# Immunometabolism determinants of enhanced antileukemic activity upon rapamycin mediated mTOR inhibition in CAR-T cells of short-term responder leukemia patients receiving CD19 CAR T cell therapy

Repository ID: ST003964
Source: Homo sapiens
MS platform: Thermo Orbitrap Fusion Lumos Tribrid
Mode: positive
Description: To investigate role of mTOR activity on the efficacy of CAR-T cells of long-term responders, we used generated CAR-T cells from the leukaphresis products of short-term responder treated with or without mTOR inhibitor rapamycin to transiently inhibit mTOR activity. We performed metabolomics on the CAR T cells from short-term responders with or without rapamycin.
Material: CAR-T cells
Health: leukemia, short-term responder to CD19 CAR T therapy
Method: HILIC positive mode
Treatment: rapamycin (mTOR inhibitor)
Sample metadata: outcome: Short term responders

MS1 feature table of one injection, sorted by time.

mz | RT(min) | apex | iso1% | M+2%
629.5493 | 3.70 | 3.7e5 | - | -
172.1332 | 3.70 | 1.3e5 | - | -
102.1310 | 3.71 | 6.4e5 | - | -
100.0757 | 3.72 | 7.0e5 | - | -
466.1751 | 3.72 | 2.2e5 | - | -
148.1120 | 3.72 | 1.2e5 | - | -
102.1230 | 3.73 | 2.1e5 | - | -
198.1852 | 3.73 | 1.2e5 | - | -
815.6969 | 3.74 | 2.5e5 | - | -
373.9631 | 3.74 | 1.2e5 | - | -
720.5533 | 3.74 | 1.1e5 | - | -
449.1490 | 3.75 | 2.6e5 | 39 | -
141.0659 | 3.76 | 1.9e5 | - | -
178.2875 | 3.76 | 1.4e5 | - | -
144.9753 | 3.77 | 2.6e5 | - | -
103.1339 | 3.77 | 1.5e5 | - | -
102.1236 | 3.78 | 2.4e5 | - | -
169.0971 | 3.78 | 1.4e5 | - | -
81.0447 | 3.79 | 8.7e5 | - | -
100.0757 | 3.79 | 6.6e5 | - | -
763.5665 | 3.80 | 3.4e5 | - | -
109.0760 | 3.80 | 1.9e5 | - | -
173.0710 | 3.80 | 1.2e5 | - | -
760.5489 | 3.81 | 1.4e5 | - | -
346.1316 | 3.82 | 1.6e5 | - | -
102.1312 | 3.83 | 6.6e5 | - | -
102.1315 | 3.84 | 5.5e5 | - | -
304.1757 | 3.84 | 1.4e5 | - | -
706.5927 | 3.84 | 1.4e5 | - | -
152.0473 | 3.85 | 1.6e5 | - | -
591.5350 | 3.85 | 1.3e5 | - | -
270.2792 | 3.85 | 1.2e5 | - | -
137.0790 | 3.86 | 8.7e5 | - | -
244.2636 | 3.86 | 2.1e5 | - | -
136.0617 | 3.87 | 1.0e6 | - | -
706.5374 | 3.87 | 2.5e5 | - | -
107.0684 | 3.88 | 1.4e5 | - | -
121.9661 | 3.89 | 1.4e6 | - | -
139.1230 | 3.89 | 8.2e5 | - | -
144.9850 | 3.89 | 4.6e5 | - | -
